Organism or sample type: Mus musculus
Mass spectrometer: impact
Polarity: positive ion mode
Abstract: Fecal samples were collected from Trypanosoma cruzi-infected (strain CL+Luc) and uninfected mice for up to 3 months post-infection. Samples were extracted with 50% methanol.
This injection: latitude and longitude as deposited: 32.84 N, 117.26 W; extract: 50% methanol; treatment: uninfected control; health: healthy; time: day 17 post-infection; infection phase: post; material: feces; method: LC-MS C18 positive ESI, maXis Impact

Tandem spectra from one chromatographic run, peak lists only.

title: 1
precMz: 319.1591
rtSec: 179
m_z: [132.050,150.059,231.080,233.144,259.123,260.123,277.133,278.136,284.118,302.128]
I: [7,6,27,9,32,6,100,12,18,34]

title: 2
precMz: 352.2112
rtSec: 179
m_z: [84.086,86.102,129.107,141.108,147.117,156.107,187.148,201.127,215.144,261.160]
I: [31,67,79,33,34,66,65,100,47,35]

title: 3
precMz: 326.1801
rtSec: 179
m_z: [70.072,86.102,110.077,116.076,120.085,129.107,136.081,183.153,280.169,281.174]
I: [22,22,31,21,13,14,15,29,100,15]

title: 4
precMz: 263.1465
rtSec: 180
m_z: [70.072,103.060,116.076,120.086,121.089]
I: [7,11,23,100,5]

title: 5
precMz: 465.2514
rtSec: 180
m_z: [104.059,129.108,130.091,169.138,197.132,199.111,204.138,227.106,305.185,399.726]
I: [56,57,89,100,78,48,68,67,80,41]

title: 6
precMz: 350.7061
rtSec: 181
m_z: [70.072,84.087,86.103,129.107,130.091,136.081,141.106,156.107,201.128,215.144]
I: [16,29,54,80,20,20,23,54,67,100]

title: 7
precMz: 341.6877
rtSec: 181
m_z: [86.103,110.077,116.075,130.092,136.081,141.107,155.123,156.080,162.060,167.073]
I: [38,65,37,17,16,18,20,20,100,26]

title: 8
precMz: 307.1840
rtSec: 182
m_z: [70.072,84.087,110.075,112.092,128.075,137.064,170.100,203.037,221.047,307.181]
I: [100,14,19,79,24,34,24,21,15,15]

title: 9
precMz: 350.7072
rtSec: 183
m_z: [70.072,86.102,129.107,132.050,155.085,206.121,244.111,248.143,330.122,348.135]
I: [33,46,69,47,29,49,42,100,98,82]

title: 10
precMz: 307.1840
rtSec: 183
m_z: [70.072,84.086,86.102,110.075,112.092,120.086,128.074,137.064,170.101,307.181]
I: [100,8,10,11,73,7,9,32,17,19]

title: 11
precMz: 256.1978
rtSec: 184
m_z: [84.087,96.086,108.087,120.086,220.174,221.176,225.059,238.184,239.188,256.194]
I: [3,3,3,2,40,5,6,73,7,100]

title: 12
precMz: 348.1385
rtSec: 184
m_z: [86.102,105.063,129.107,132.049,133.055,206.122,244.112,248.143,330.122,331.124]
I: [9,9,10,45,6,18,40,12,100,13]

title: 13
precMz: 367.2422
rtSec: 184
m_z: [84.086,130.091,132.048,179.122,244.111,262.194,330.123,331.125,348.133,350.211]
I: [18,25,18,82,19,30,84,18,74,100]

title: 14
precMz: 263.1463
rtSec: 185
m_z: [70.072,103.060,116.076,120.086,121.089]
I: [7,10,25,100,7]

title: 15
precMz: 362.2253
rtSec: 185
m_z: [85.034,95.091,109.105,137.100,139.080,155.111,165.096,183.106,239.132,362.221]
I: [47,55,22,65,30,23,72,19,67,100]

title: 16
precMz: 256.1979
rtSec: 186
m_z: [84.087,96.087,112.117,120.086,199.080,220.173,225.060,238.185,239.189,256.195]
I: [6,5,4,7,5,42,14,58,6,100]

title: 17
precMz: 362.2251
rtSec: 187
m_z: [85.034,86.102,95.091,109.106,137.102,139.081,165.096,197.085,239.132,362.222]
I: [67,33,70,40,84,44,76,52,60,100]

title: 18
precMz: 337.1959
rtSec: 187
m_z: [70.071,86.103,110.077,112.092,120.086,162.059,167.075,188.084,207.069,322.145]
I: [78,33,31,100,34,61,45,37,29,47]

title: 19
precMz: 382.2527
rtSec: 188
m_z: [86.102,110.076,120.086,136.081,146.065,173.132,178.139,223.159,251.154,336.197]
I: [17,100,11,8,11,11,44,65,13,10]

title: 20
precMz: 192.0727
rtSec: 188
m_z: [91.060,110.077,118.070,128.054,129.057,132.049,146.065,147.067]
I: [4,3,7,59,4,10,100,7]

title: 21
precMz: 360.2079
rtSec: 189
m_z: [70.072,86.102,109.107,116.075,120.085,150.060,178.054,197.132,242.155,247.114]
I: [25,49,38,23,22,40,100,23,24,33]

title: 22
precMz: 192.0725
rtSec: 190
m_z: [91.060,118.070,128.054,129.055,132.049,146.065,147.068]
I: [4,7,54,5,13,100,6]

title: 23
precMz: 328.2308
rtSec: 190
m_z: [70.072,72.087,86.102,110.076,120.086,156.082,183.155,185.168,229.158,230.160]
I: [30,6,10,14,7,10,10,8,100,8]

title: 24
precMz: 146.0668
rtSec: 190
m_z: [77.046,91.059,101.042,105.051,117.063,118.069,128.054,129.052,130.049,146.064]
I: [4,19,3,6,10,6,100,30,4,37]

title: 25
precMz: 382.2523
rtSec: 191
m_z: [110.076,120.085,146.065,147.068,174.060,178.139,192.070,223.159,251.153,336.195]
I: [40,5,100,10,27,15,38,18,8,5]

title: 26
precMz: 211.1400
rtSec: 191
m_z: [91.058,128.054,132.048,133.105,146.064,174.028,184.011,185.075,186.025,202.021]
I: [6,41,10,8,100,7,11,6,7,33]

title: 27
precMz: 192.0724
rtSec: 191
m_z: [118.070,128.054,129.055,132.049,146.065,147.068]
I: [6,56,5,19,100,7]

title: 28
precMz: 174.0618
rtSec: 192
m_z: [91.059,104.054,105.051,117.062,118.070,128.054,129.052,132.049,146.065,147.068]
I: [8,13,4,3,9,100,13,39,64,5]

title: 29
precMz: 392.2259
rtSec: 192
m_z: [70.072,86.102,120.086,136.080,183.154,216.092,240.091,241.145,279.138,300.112]
I: [18,22,17,15,16,100,56,20,64,72]

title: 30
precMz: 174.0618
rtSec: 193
m_z: [91.060,104.054,105.050,117.062,118.070,128.054,129.053,132.049,146.065,147.068]
I: [9,15,5,6,9,100,16,39,70,7]

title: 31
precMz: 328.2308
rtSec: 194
m_z: [70.072,86.102,169.138,170.142,182.054,197.133,208.032,215.143,229.159,231.175]
I: [56,9,100,8,41,14,27,25,23,8]

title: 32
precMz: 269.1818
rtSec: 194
m_z: [93.075,105.075,107.091,120.086,133.106,137.064,147.121,173.137,175.120,179.112]
I: [42,42,64,55,100,42,38,42,52,61]

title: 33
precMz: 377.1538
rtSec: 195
m_z: [172.091,198.070,200.087,216.080,243.091,244.094,359.138,377.148]
I: [17,5,6,12,100,13,4,33]

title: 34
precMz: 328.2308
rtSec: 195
m_z: [70.072,86.102,110.077,136.081,169.138,182.054,197.132,208.032,229.158,231.173]
I: [62,25,13,13,100,36,15,29,13,12]

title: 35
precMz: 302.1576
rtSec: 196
m_z: [70.071,114.060,116.076,130.070,132.086,142.070,144.086,159.096,160.100,170.065]
I: [4,7,5,13,30,7,8,100,9,14]

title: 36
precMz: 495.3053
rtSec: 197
m_z: [112.117,155.123,225.095,350.178,421.215,452.258,466.273,467.276,478.273,495.299]
I: [5,8,5,5,8,9,27,9,11,100]

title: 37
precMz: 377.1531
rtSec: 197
m_z: [110.077,120.084,136.081,147.117,172.091,216.082,243.092,244.096,359.136,377.150]
I: [11,13,9,7,10,8,100,9,7,34]

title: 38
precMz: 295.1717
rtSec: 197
m_z: [70.072,84.085,91.059,110.075,119.054,120.086,130.071,136.080,137.084,146.065]
I: [4,8,12,10,19,5,5,100,9,5]

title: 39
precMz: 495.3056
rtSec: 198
m_z: [112.117,155.122,225.095,350.178,421.214,452.257,466.272,467.275,478.272,495.299]
I: [7,10,8,5,11,9,29,10,13,100]

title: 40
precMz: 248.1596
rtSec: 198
m_z: [84.087,107.054,112.117,113.076,120.062,131.054,155.123,210.071,225.095,226.098]
I: [13,12,21,12,9,12,63,15,100,15]

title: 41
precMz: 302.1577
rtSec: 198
m_z: [114.060,116.076,125.076,130.070,132.085,142.069,144.086,159.096,160.098,170.064]
I: [8,7,4,12,36,8,9,100,9,15]

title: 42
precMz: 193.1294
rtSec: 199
m_z: [91.059,105.075,118.070,128.054,129.058,132.049,133.106,146.064,147.067,191.158]
I: [7,10,5,53,8,18,14,100,16,4]

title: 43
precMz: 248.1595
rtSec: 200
m_z: [84.087,91.060,107.055,112.117,113.076,131.054,155.122,210.071,225.095,226.098]
I: [18,11,13,26,13,12,62,18,100,15]

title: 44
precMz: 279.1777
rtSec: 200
m_z: [86.102,87.106,103.059,107.053,120.085,147.048,163.080,166.090,167.111,191.074]
I: [100,5,5,7,51,5,7,11,4,15]

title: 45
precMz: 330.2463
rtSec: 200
m_z: [72.087,84.087,86.102,110.076,120.086,169.140,171.154,231.174,240.107,268.098]
I: [69,12,28,33,16,13,100,24,15,17]

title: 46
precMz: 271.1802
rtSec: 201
m_z: [84.087,107.054,112.117,113.076,135.049,150.072,155.123,163.079,165.095,191.074]
I: [19,100,38,12,17,45,48,17,19,39]

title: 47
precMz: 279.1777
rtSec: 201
m_z: [86.102,107.055,120.086,131.054,131.134,147.049,163.079,166.089,191.074,225.095]
I: [100,43,83,21,14,13,13,14,23,28]

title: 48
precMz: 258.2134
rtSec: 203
m_z: [70.071,81.076,95.090,222.189,223.194,240.199,241.203,258.210]
I: [3,4,3,35,6,100,11,37]

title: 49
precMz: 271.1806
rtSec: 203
m_z: [84.087,107.054,112.117,121.070,135.049,150.072,155.122,163.079,165.095,191.074]
I: [18,100,31,19,14,50,48,14,22,36]

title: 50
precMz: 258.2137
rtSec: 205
m_z: [81.074,95.091,110.076,120.085,121.107,222.189,223.191,240.199,241.203,256.194]
I: [4,4,4,5,4,34,6,100,10,4]

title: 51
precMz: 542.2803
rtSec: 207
m_z: [187.148,200.096,218.106,251.143,265.158,279.174,295.169,313.179,331.189,458.231]
I: [61,41,58,38,100,77,78,79,48,55]

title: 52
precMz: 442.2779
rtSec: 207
m_z: [107.054,205.138,206.122,207.125,220.137,276.211,277.195,294.221,425.246,442.273]
I: [10,18,100,14,7,14,18,13,10,37]

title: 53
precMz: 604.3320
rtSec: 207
m_z: [150.096,206.122,275.178,454.272,455.275,520.283,521.284,550.292,586.309,604.325]
I: [40,84,35,79,32,100,32,80,28,97]

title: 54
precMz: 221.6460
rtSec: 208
m_z: [72.087,107.054,108.058,116.054,121.069,134.064,144.049,162.060,206.122]
I: [4,100,6,4,4,4,5,35,20]

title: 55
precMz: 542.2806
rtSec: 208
m_z: [187.148,200.096,218.106,265.158,279.173,293.152,295.168,313.180,331.189,458.230]
I: [57,46,70,100,82,38,84,84,44,57]

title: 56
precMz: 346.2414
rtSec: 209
m_z: [74.067,86.102,101.076,110.077,132.108,142.127,143.121,187.148,215.142,233.153]
I: [11,56,8,12,13,13,8,100,16,19]

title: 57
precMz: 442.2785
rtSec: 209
m_z: [107.054,205.138,206.122,207.125,220.137,276.211,277.195,294.221,425.246,442.273]
I: [13,18,100,14,7,11,16,11,8,27]

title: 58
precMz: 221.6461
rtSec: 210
m_z: [107.054,116.054,134.065,144.049,148.044,162.060,163.063,206.122]
I: [35,9,13,22,7,100,10,9]

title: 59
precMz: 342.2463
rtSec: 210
m_z: [70.071,86.102,110.077,120.085,183.153,185.169,211.149,229.158,230.162,245.190]
I: [59,56,10,15,93,12,14,100,10,13]

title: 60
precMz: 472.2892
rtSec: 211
m_z: [137.064,206.122,235.148,236.132,237.135,277.195,306.221,307.206,455.258,472.283]
I: [20,85,18,100,16,16,16,17,18,72]

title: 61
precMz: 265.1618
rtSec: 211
m_z: [72.087,103.061,107.055,120.086,121.090,131.056,131.092,166.090]
I: [54,5,5,100,9,5,3,17]

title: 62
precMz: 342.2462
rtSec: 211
m_z: [70.072,86.102,110.076,120.086,183.154,185.169,229.159,230.161,245.190,340.230]
I: [32,43,6,10,28,18,100,7,7,13]

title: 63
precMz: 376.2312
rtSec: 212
m_z: [86.102,101.075,116.076,120.086,121.088,142.128,143.123,187.148,233.169,263.143]
I: [39,8,33,74,9,20,8,100,26,11]

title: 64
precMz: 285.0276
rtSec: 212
m_z: [92.055,93.059,108.050,109.053,110.066,120.061,130.023,156.016,157.018]
I: [59,3,89,6,8,4,10,100,6]

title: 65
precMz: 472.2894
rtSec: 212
m_z: [137.064,206.122,235.148,236.132,237.136,277.195,306.221,307.206,455.258,472.283]
I: [24,92,20,100,19,17,16,16,16,64]

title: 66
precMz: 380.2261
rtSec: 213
m_z: [74.066,86.102,101.077,120.086,142.128,143.124,166.091,187.149,188.151]
I: [4,20,9,7,18,7,4,100,10]

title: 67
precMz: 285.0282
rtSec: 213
m_z: [92.055,93.059,108.050,109.053,110.066,120.061,130.021,132.019,156.016,157.018]
I: [65,5,100,5,7,5,10,3,98,4]

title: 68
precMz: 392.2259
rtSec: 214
m_z: [86.102,88.081,98.102,110.075,120.085,155.124,166.091,171.154,199.148,319.177]
I: [38,14,77,10,32,20,12,44,100,62]

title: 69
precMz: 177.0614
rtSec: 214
m_z: [78.052,89.044,104.054,105.039,106.047,117.038,134.040,145.033,149.065,177.060]
I: [13,100,7,11,12,74,42,37,44,12]

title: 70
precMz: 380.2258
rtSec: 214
m_z: [86.102,101.076,110.077,120.085,136.080,142.128,143.125,187.149,188.153,215.145]
I: [19,9,4,9,4,15,7,100,8,4]

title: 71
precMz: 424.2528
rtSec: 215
m_z: [86.103,100.081,110.077,118.092,120.086,136.082,169.137,231.175,263.144,309.198]
I: [17,26,14,100,31,37,20,35,31,13]

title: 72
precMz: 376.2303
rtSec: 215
m_z: [86.102,110.077,116.076,120.086,142.128,187.150,206.122,233.169,274.196,289.206]
I: [47,19,49,100,10,35,12,29,11,38]

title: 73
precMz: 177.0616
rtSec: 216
m_z: [78.053,89.044,97.998,106.046,117.038,118.043,134.042,145.033,149.065,177.060]
I: [10,100,8,9,80,8,63,39,47,22]

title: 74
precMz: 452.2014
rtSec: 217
m_z: [120.085,126.096,159.118,215.132,239.179,240.182,260.060,267.172,273.169,299.186]
I: [10,31,17,14,100,18,14,13,21,59]

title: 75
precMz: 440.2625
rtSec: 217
m_z: [119.054,132.070,147.048,148.052,203.121,204.106,206.121,277.194,294.220,440.257]
I: [8,9,100,12,11,44,67,29,33,16]

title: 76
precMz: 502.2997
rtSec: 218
m_z: [137.064,235.146,236.132,237.134,250.146,306.221,307.204,324.232,485.265,502.293]
I: [24,18,100,18,12,12,19,14,15,61]

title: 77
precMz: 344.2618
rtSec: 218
m_z: [72.087,85.033,86.102,95.091,110.075,120.085,165.096,185.169,229.160,239.133]
I: [24,25,100,32,16,18,27,48,22,38]

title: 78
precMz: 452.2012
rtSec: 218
m_z: [86.103,100.081,120.085,126.096,146.085,159.117,239.179,241.160,259.170,299.187]
I: [17,32,16,36,100,16,77,10,25,22]

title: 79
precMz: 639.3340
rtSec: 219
m_z: [116.075,263.143,265.158,279.137,293.152,295.168,313.179,323.163,331.189,341.173]
I: [39,100,35,31,33,64,62,51,47,35]

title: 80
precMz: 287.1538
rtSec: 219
m_z: [86.103,92.055,108.049,110.074,156.016,215.130,216.133,285.135,285.163,287.150]
I: [4,11,11,7,13,69,6,4,6,100]

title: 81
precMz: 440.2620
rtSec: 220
m_z: [119.054,147.049,201.059,204.106,206.122,275.180,277.194,292.206,323.094,422.163]
I: [12,100,21,63,31,17,10,36,40,10]

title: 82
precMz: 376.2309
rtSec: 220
m_z: [70.072,86.102,110.077,116.075,120.086,166.090,183.154,187.148,263.142,264.146]
I: [29,24,10,18,39,8,15,18,100,18]

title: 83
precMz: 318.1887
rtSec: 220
m_z: [130.070,132.085,142.070,144.085,158.123,159.096,160.100,170.064,301.158]
I: [16,30,7,26,4,100,10,15,6]

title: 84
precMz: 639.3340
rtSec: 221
m_z: [116.076,263.142,265.158,279.138,293.153,295.168,313.179,323.164,331.190,341.174]
I: [35,100,38,29,34,65,65,48,47,33]

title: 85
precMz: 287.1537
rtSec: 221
m_z: [108.051,110.077,156.018,158.064,215.129,216.134,287.150]
I: [2,2,2,3,64,6,100]

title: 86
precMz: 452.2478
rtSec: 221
m_z: [86.102,100.081,120.087,146.086,147.089,156.070,213.164,241.157,259.169,260.173]
I: [10,35,4,100,8,8,7,5,21,4]

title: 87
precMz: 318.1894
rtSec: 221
m_z: [130.072,132.085,136.066,142.070,144.085,146.064,158.122,159.096,160.098,170.065]
I: [15,37,9,7,30,7,8,100,7,17]

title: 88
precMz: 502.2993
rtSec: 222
m_z: [86.102,110.076,137.064,177.060,229.157,236.132,237.135,250.147,485.268,502.293]
I: [17,14,25,22,14,100,14,20,37,63]

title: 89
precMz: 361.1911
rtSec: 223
m_z: [70.072,86.102,120.086,137.066,159.096,231.124,289.166,290.169,361.186]
I: [4,6,4,4,3,3,100,8,80]

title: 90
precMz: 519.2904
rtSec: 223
m_z: [86.103,116.076,118.091,120.086,211.148,229.159,231.174,239.143,259.169,263.143]
I: [24,77,57,71,100,44,68,51,27,76]

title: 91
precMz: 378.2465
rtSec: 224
m_z: [70.071,72.086,86.102,120.086,172.119,185.169,187.148,217.139,229.160,263.144]
I: [19,21,84,100,16,46,59,19,33,20]

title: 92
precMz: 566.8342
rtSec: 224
m_z: [86.102,104.059,143.123,172.120,201.127,217.141,229.157,245.136,302.158,484.304]
I: [26,22,19,41,23,100,18,23,25,27]

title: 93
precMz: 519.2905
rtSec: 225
m_z: [86.102,116.076,118.091,120.086,211.148,229.159,231.174,239.142,259.169,263.143]
I: [16,59,95,52,55,22,100,28,45,75]

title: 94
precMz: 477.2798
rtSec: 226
m_z: [86.102,116.076,120.086,142.128,187.148,188.152,215.143,263.143,264.146,354.230]
I: [6,33,41,4,100,12,27,31,5,4]

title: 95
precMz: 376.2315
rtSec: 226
m_z: [70.071,86.103,120.086,166.092,183.154,217.136,229.159,263.143,264.145,303.145]
I: [27,12,27,5,12,5,17,100,11,18]

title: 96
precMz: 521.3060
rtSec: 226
m_z: [86.102,116.075,118.091,120.086,211.148,229.159,231.174,239.143,259.169,263.143]
I: [20,49,92,48,47,41,100,21,42,59]

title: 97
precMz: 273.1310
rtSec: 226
m_z: [84.087,105.076,134.066,144.051,144.085,162.060,163.063,200.149,256.139,273.127]
I: [19,3,6,4,5,100,5,3,3,17]

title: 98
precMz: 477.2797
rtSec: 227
m_z: [86.102,116.076,120.086,121.088,142.127,187.148,188.151,215.143,263.143,264.145]
I: [6,33,40,4,5,100,13,25,30,5]

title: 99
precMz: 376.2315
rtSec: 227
m_z: [70.072,86.103,120.086,149.064,183.153,217.140,229.159,263.142,264.146,303.144]
I: [37,14,38,8,11,8,13,100,13,7]

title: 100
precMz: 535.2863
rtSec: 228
m_z: [86.102,116.076,120.086,132.070,225.163,245.153,246.156,263.142,273.147,533.262]
I: [15,48,36,52,26,100,15,61,36,22]
